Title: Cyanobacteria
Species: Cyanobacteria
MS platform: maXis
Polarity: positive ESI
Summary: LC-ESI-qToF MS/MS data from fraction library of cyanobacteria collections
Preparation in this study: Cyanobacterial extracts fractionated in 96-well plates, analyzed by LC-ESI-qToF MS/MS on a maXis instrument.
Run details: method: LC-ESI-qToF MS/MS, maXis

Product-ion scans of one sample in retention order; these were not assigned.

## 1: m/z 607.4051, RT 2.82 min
strong (>30%): 322.160 308.144
medium (5-30%): 561.631 516.238 496.087 494.678 485.057 475.114 400.062 396.380 376.902 357.084 323.166 321.082 320.113 311.107 310.149 309.147 271.131 270.178 251.188 238.097 237.120 209.106 149.094 135.114 135.079 86.878

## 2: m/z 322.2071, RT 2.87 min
strong (>30%): 320.108
medium (5-30%): 320.039 319.258 319.197 302.153 267.085 266.092 264.125 259.028 252.115 249.106 244.090 242.981 242.179 242.114 240.985 237.157 207.859 197.111 169.120 167.036 166.962 164.966 162.973 153.126 134.096 121.063 109.944

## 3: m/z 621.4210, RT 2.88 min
strong (>30%): 322.161
medium (5-30%): 618.320 603.786 540.105 514.042 507.232 476.807 465.849 454.190 416.226 406.184 342.131 327.199 324.960 323.160 322.896 320.180 320.110 320.041 307.138 269.838 251.078 241.130 190.044 179.064 159.077 145.102 140.138

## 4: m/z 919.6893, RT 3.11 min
strong (>30%): 912.971 883.514 851.710 781.737 734.345 679.549 677.296 660.286 592.275 591.253 503.255 488.293 477.259 459.228 392.155 297.177
medium (5-30%): 837.929 832.545 753.071 721.687 566.960 519.254 502.206 471.174 446.204 412.300 396.185 382.211

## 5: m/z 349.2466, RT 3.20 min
strong (>30%): 347.183 290.918 273.189 236.060
medium (5-30%): 323.058 312.140 311.908 293.156 267.190 255.179 255.001 251.924 245.109 243.131 230.056 221.130 220.136 219.104 209.118 203.918 190.934 184.104 179.105 153.090 151.072 149.101 113.021 105.070

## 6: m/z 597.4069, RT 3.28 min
strong (>30%): 595.343 595.306 594.237 580.376 579.329 554.293 554.021 542.278 527.243 492.998 491.792 486.339 474.095 470.682 447.122 438.069 425.869 347.192 344.148 311.261 285.105 272.240 268.157 261.121 249.108 245.065 216.118 133.101

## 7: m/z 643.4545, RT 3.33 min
strong (>30%): 640.286 629.336 622.971 599.344 594.325 546.287 545.291 524.966 521.220 476.083 469.939 464.115 459.841 426.251 369.106 359.069 343.273 327.183 307.089 294.067 279.064 275.072 259.133 251.179 251.094 219.119 213.126 121.062

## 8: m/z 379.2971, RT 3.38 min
strong (>30%): 377.231 362.672 361.195 359.892 359.220 357.193 339.654 318.978 317.384 313.084 312.914 311.265 307.149 301.176 296.132 291.203 289.196 270.086 258.106 252.183 247.117 246.079 237.166 231.202 223.085 185.010 182.038 167.032

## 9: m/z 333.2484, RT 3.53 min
strong (>30%): 331.184 179.964
medium (5-30%): 331.684 315.079 290.108 290.056 285.112 282.967 276.195 264.959 257.975 257.952 255.093 253.144 240.083 214.921 208.045 182.111 176.953 175.081 173.137 138.103 135.056 124.123 122.061 113.992 108.003 101.947

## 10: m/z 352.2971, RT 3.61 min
strong (>30%): 334.236 322.237
medium (5-30%): 335.241 335.090 333.199 323.239 321.160 320.105 312.174 311.082 285.176 281.029 274.923 270.125 267.170 265.095 248.200 246.163 220.996 208.203 207.070 197.021 156.069 146.093 144.065 94.072 59.908 57.916

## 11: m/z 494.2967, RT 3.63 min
strong (>30%): 492.208 288.921 226.955
medium (5-30%): 482.732 478.239 465.183 458.996 434.310 426.210 425.212 425.183 411.185 406.100 402.833 401.707 385.850 381.169 375.022 332.865 317.188 278.211 263.212 263.105 192.881 160.073 155.997 143.097 86.922

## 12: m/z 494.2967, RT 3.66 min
strong (>30%): 492.712 492.294 492.210 491.726 491.276 453.339 441.119 415.103 374.883 357.999 336.200 307.889 288.917 179.099 171.067
medium (5-30%): 476.197 474.199 449.731 402.690 390.934 385.167 354.220 338.310 228.128 209.890 201.128 138.099 107.085

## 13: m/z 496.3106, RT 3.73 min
strong (>30%): 494.226
medium (5-30%): 226.945
weak (<5%): 392.235

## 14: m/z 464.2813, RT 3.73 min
strong (>30%): 462.262 462.050 452.702 450.135 439.377 435.771 424.719 421.060 413.032 387.109 385.201 382.117 371.880 364.140 349.169 341.159 337.069 336.091 307.127 293.691 284.872 265.143 260.050 248.162 246.182 208.999 122.094 97.026

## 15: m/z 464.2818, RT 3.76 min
strong (>30%): 450.287 445.239 428.683 406.232 404.437 399.393 384.846 381.126 378.666 378.078 372.883 371.915 371.051 367.181 353.669 348.069 327.156 320.907 316.016 312.695 302.011 300.156 276.119 268.121 258.032 174.828 150.947 149.097

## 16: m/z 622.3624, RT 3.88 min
strong (>30%): 620.279 620.239 607.165 593.071 552.320 535.130 534.269 533.611 532.761 526.947 524.287 516.766 489.006 479.811 446.202 424.200 414.263 409.351 392.253 381.724 371.090 355.181 336.065 329.876 289.927 247.880 226.951 205.178

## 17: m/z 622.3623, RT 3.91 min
strong (>30%): 620.237 606.252 590.202 574.739 574.300 573.752 550.091 540.292 531.865 514.028 508.084 497.977 497.844 482.714 478.232 449.270 447.207 446.215 442.258 422.830 418.873 412.249 402.270 349.087 250.079 173.017 159.117 132.996

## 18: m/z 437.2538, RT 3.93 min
strong (>30%): 435.209 434.256 434.207 405.346 398.085 393.855 367.185 363.212 359.157 358.164 338.118 336.901 335.131 323.028 319.909 283.088 271.026 270.106 267.095 251.091 242.185 220.051 218.054 197.125 166.063 161.115 148.074 76.110

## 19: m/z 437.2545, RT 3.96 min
strong (>30%): 435.203 434.198 420.072 397.871 383.399 364.996 362.039 357.882 355.656 349.168 343.141 327.952 312.097 294.125 291.074 274.082 264.962 242.133 219.145 216.100 198.020 184.047 179.147 160.958 123.116 121.097
medium (5-30%): 320.120 209.106

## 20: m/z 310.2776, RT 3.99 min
strong (>30%): 292.265 276.204 275.199 249.150 230.954 175.145 149.094 136.969
medium (5-30%): 310.274 296.337 293.208 278.231 257.193 245.131 240.127 235.166 228.145 227.062 197.005 195.139 185.134 185.021 176.152 176.065 131.084 121.102 119.088 94.918

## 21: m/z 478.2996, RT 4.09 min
strong (>30%): 476.255 476.214 462.277 460.375 446.709 444.222 431.048 428.180 424.820 424.100 385.424 368.896 357.889 356.888 354.878 353.909 341.848 340.936 329.901 300.208 268.851 265.127 251.160 235.055 222.942 195.093 184.066 161.133

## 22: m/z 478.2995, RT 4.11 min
strong (>30%): 476.268 476.217 457.267 445.276 443.690 443.209 439.503 431.958 429.488 428.984 427.325 426.224 415.058 403.997 396.888 391.052 390.970 388.792 388.333 374.888 334.385 316.038 296.300 251.116 208.094 192.017 135.079 124.044

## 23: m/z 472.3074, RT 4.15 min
strong (>30%): 442.217 440.219 223.169
medium (5-30%): 443.223 441.223 440.488 440.167 383.863 368.931 353.180 334.193 224.165 220.052 218.060 202.057 196.171 193.844 183.017 149.141 148.078 145.052 139.077 138.096 125.057 121.107 119.049 111.114 97.064

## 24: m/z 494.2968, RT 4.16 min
strong (>30%): 492.212 491.267 462.196 260.067 242.055

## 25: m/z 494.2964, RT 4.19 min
strong (>30%): 492.711 492.212 478.687 439.490 434.946 407.891 397.792 382.883 375.972 339.068 242.062

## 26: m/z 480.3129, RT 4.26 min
strong (>30%): 478.230
medium (5-30%): 448.283 444.266 428.177 422.827 421.927 415.216 408.221 405.150 404.197 404.137 401.174 397.121 393.232 390.659 390.368 370.251 360.851 359.242 353.242 311.174 306.866 265.141 172.131 155.069 136.071 130.060 99.042

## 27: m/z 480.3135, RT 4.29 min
strong (>30%): 478.233
medium (5-30%): 444.276
weak (<5%): 478.102 471.900 452.220 437.377 410.036 314.853 149.058

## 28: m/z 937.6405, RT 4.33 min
strong (>30%): 480.247
medium (5-30%): 483.248 482.330 482.244 481.248 479.242 478.232
weak (<5%): 833.172

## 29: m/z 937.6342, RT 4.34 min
strong (>30%): 482.247 480.249
medium (5-30%): 484.250 483.243 481.249

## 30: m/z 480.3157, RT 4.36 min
strong (>30%): 478.232
medium (5-30%): 462.233
